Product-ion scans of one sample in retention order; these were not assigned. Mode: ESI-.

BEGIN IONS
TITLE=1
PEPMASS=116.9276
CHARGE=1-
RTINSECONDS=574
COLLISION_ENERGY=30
116.928 100
100.925 2
99.925 24
90.009 1
73.028 2
66.009 4
END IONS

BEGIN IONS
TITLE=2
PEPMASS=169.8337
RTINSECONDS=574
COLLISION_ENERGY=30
169.833 15
165.099 3
134.894 2
134.865 100
132.867 38
65.997 2
END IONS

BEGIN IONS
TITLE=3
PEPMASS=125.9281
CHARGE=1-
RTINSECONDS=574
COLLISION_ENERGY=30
125.928 100
111.983 6
108.925 6
99.028 6
77.021 5
END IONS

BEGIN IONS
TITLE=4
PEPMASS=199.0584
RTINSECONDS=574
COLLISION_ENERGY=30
192.031 5
165.098 5
164.836 66
163.839 5
162.839 60
145.028 4
136.862 6
129.021 4
61.987 100
58.973 3
57.974 6
56.908 3
END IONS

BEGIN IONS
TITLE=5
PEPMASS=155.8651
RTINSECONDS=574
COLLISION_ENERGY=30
155.865 42
108.990 5
98.087 5
89.023 7
85.003 37
82.117 4
57.974 100
END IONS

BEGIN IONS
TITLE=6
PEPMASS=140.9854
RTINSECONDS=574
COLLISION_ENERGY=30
109.933 6
99.925 100
68.994 5
52.991 3
END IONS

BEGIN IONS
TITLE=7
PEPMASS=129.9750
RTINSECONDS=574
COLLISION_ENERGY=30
61.987 100
END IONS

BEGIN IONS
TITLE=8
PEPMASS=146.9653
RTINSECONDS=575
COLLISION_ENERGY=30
61.987 100
END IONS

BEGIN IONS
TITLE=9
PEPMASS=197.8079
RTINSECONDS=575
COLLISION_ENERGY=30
197.808 40
165.096 4
162.839 100
160.842 35
134.865 3
61.987 9
END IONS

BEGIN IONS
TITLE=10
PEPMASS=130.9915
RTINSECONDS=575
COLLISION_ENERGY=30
61.987 100
END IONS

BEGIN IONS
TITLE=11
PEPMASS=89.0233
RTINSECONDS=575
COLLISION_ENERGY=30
89.023 100
74.271 4
71.013 4
60.004 3
END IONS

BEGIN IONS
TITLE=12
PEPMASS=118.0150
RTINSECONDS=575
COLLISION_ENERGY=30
118.015 71
100.925 25
88.983 4
66.009 100
END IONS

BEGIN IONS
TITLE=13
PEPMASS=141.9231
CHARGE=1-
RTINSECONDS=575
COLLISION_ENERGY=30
141.923 5
109.933 6
100.925 6
99.925 100
68.978 2
64.931 2
END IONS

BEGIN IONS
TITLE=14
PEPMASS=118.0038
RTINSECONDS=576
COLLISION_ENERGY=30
118.004 18
100.925 25
70.980 4
66.009 100
END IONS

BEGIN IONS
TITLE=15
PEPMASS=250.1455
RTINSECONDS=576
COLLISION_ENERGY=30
250.145 100
182.016 7
165.098 11
112.985 25
68.995 7
END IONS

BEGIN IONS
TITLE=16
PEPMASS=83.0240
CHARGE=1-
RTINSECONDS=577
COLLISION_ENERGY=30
83.024 100
74.174 4
66.958 5
56.485 2
51.576 3
END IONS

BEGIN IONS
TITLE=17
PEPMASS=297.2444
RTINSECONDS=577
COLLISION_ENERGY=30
297.245 100
165.097 26
140.118 15
132.830 16
112.985 19
60.933 12
END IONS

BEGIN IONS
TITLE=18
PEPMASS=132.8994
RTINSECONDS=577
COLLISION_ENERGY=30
132.899 30
118.059 2
115.920 13
115.003 3
112.985 34
68.995 100
END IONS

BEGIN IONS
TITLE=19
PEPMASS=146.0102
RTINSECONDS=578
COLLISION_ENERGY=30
61.987 100
END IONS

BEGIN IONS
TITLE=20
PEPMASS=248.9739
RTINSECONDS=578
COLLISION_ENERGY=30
248.975 100
165.100 40
147.856 30
145.015 28
END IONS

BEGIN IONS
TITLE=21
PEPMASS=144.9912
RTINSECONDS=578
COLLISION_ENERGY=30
116.920 9
115.920 100
101.105 5
101.060 11
99.081 12
83.049 7
81.113 5
80.995 58
77.903 5
62.988 4
END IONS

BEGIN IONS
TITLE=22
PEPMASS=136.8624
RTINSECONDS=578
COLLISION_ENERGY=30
136.862 100
126.071 6
111.992 7
109.051 34
108.021 8
99.925 24
93.034 13
84.116 6
83.069 6
76.978 6
66.008 6
65.997 9
65.013 6
END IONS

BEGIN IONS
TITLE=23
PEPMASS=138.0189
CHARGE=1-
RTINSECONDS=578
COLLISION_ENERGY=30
138.019 100
108.021 38
96.959 14
71.904 8
64.084 7
50.971 6
END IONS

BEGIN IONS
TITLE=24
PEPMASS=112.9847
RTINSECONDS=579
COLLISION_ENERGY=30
112.985 3
68.995 100
END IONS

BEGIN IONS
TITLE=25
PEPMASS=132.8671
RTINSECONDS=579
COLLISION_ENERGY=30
132.867 92
115.920 17
115.003 3
114.867 2
112.985 38
68.995 100
END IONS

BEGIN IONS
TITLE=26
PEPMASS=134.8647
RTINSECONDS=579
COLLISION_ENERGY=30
134.865 100
99.925 22
END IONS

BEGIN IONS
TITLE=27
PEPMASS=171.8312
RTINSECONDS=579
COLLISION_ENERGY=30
171.831 9
165.150 7
165.101 14
154.947 25
136.862 100
134.865 98
99.924 6
67.006 5
63.014 5
END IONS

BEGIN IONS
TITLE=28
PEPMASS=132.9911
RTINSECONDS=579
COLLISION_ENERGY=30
115.920 13
112.985 33
68.995 100
END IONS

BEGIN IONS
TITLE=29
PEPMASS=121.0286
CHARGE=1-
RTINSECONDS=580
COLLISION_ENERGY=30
121.029 100
93.033 10
61.987 40
52.969 5
END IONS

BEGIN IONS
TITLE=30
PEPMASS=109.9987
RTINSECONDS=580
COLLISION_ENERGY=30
109.999 100
92.631 27
92.625 26
75.026 9
58.703 9
57.227 10
END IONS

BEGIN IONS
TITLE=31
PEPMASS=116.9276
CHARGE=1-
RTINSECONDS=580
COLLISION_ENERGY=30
116.928 100
100.925 3
99.925 25
90.009 1
73.028 2
69.945 1
66.009 5
END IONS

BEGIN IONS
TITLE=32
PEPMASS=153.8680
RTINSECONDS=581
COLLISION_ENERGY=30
153.868 100
127.025 47
88.000 19
85.003 25
END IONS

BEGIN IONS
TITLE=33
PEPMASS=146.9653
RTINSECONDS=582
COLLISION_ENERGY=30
61.987 100
END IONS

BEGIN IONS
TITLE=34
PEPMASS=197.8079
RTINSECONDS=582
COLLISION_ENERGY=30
197.808 50
165.102 4
162.839 100
160.842 40
128.893 3
61.987 16
60.062 2
END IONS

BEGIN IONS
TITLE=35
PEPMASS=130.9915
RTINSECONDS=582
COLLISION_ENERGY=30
61.987 100
END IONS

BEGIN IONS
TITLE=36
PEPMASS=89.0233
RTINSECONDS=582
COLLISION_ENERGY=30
89.023 100
79.913 4
68.944 4
63.918 4
END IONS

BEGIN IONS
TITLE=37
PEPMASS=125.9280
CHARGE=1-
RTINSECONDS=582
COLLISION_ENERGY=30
125.928 100
92.628 6
79.766 5
79.611 5
79.348 5
END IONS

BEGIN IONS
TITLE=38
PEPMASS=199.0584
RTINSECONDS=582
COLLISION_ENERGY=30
165.103 6
165.046 5
164.836 41
162.839 46
136.861 7
133.944 4
85.080 3
61.987 100
END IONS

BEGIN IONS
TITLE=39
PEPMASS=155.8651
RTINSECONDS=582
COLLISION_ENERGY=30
155.865 30
119.973 4
108.989 5
85.003 32
57.974 100
55.051 3
END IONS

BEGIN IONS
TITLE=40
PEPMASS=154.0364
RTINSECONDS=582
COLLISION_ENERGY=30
127.026 100
115.141 9
95.907 8
87.999 20
85.003 82
64.921 7
END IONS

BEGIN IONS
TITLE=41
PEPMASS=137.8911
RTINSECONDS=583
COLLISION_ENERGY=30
137.891 100
108.021 43
96.959 10
65.925 6
56.947 6
END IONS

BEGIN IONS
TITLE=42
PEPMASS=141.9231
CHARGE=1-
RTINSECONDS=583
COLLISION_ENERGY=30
141.923 8
109.933 5
100.925 3
99.925 100
END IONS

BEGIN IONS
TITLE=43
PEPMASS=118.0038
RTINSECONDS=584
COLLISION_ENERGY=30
118.004 22
100.925 18
80.052 3
73.051 3
66.009 100
END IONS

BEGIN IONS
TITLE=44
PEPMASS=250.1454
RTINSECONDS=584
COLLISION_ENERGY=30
250.145 100
187.963 10
165.103 13
165.047 9
122.006 7
112.985 29
95.112 7
68.994 14
57.062 6
END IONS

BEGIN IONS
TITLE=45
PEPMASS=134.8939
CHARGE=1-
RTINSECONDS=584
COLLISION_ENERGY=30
134.894 100
99.925 3
END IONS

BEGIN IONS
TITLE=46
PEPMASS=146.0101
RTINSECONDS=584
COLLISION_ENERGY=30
61.987 100
END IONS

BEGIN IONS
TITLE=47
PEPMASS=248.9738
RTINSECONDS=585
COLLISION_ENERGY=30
248.975 100
165.105 33
165.055 22
69.017 19
64.084 20
56.032 17
END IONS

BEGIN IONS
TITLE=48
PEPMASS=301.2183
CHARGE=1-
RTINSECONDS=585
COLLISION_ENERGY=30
301.220 100
257.228 41
165.101 19
72.091 8
59.903 9
END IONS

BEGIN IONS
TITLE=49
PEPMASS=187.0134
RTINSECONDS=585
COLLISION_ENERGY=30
187.014 75
165.101 92
144.007 56
125.096 100
72.968 39
END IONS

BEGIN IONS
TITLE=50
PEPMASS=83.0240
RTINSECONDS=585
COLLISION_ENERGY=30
83.024 100
75.854 2
75.738 2
66.958 3
64.101 3
53.755 2
51.764 2
END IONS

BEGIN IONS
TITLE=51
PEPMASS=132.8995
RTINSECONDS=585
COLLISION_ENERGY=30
132.899 36
115.920 15
115.003 3
112.985 33
106.040 3
71.013 2
68.995 100
END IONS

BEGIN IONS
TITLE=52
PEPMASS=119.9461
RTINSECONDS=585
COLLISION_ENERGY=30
66.009 4
61.987 100
59.894 3
END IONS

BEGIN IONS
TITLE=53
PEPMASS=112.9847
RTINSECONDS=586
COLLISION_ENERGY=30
112.985 3
68.995 100
END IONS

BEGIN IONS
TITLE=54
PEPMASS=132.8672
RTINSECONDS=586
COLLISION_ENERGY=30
132.867 100
115.920 15
112.985 35
68.995 97
END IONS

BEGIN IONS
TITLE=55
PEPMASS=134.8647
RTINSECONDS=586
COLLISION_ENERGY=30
134.865 100
99.925 22
65.013 4
END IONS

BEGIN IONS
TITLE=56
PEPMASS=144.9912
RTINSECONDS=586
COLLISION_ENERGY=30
115.920 100
101.060 5
99.081 18
91.963 4
80.995 48
62.988 6
51.898 4
END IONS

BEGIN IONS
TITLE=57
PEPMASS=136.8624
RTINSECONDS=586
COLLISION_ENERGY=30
136.863 100
99.925 24
79.956 4
66.008 8
END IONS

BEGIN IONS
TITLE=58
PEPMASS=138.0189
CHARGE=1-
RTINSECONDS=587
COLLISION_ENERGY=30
138.019 100
113.843 7
108.021 54
102.899 7
96.959 30
END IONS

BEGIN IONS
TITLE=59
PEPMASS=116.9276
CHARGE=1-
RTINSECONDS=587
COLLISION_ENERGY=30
116.928 100
114.933 1
111.944 1
100.925 2
99.925 24
90.009 1
73.028 2
66.009 5
END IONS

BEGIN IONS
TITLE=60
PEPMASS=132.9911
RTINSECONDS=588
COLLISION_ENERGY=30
115.920 17
112.985 27
68.995 100
END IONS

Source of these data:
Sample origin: Homo sapiens
MS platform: Thermo Q Exactive Orbitrap
Material: cultured cells
Time: 24 h
Method: negative mode, reversed phase
Treatment: normoxia (control)
Strain: 5637 bladder cancer cell line
Sample: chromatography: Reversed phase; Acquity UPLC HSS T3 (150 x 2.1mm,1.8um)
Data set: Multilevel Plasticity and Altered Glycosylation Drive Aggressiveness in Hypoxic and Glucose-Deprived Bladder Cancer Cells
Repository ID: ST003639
